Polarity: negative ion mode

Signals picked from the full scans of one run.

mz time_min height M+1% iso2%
505.616 18.40 1.0e1 - -
498.710 18.42 7.8e0 - -
190.889 18.43 2.1e1 - -
448.762 18.43 1.5e1 - -
390.824 18.43 1.5e1 - -
166.894 18.45 1.2e1 - -
461.672 18.45 7.1e0 - -
394.834 18.47 1.8e1 - -
601.565 18.47 7.9e0 - -
712.574 18.47 7.1e0 - -
218.835 18.48 1.7e1 - -
363.713 18.48 1.5e1 - -
505.605 18.48 8.1e0 - -
244.860 18.50 1.5e1 - -
247.941 18.52 2.3e1 - -
523.660 18.52 1.8e1 - -
375.711 18.52 1.1e1 - -
247.812 18.54 1.5e1 - -
178.848 18.54 1.0e1 - -
522.630 18.54 9.8e0 - -
465.780 18.54 7.1e0 - -
142.896 18.55 2.0e1 - -
633.543 18.55 8.1e0 - -
212.828 18.55 8.1e0 - -
390.828 18.57 1.9e1 - -
233.815 18.57 9.1e0 - -
401.794 18.57 7.1e0 - -
214.833 18.59 1.5e1 - -
218.829 18.60 1.7e1 - -
402.713 18.60 9.9e0 - -
304.868 18.60 7.7e0 - -
358.713 18.62 1.4e1 - -
116.928 18.62 8.9e0 - -
607.579 18.62 6.8e0 - -
542.726 18.64 1.1e1 - -
591.558 18.64 1.0e1 - -
216.830 18.65 1.6e1 - -
442.681 18.65 1.4e1 - -
184.891 18.65 1.2e1 - -
318.790 18.65 7.1e0 - -
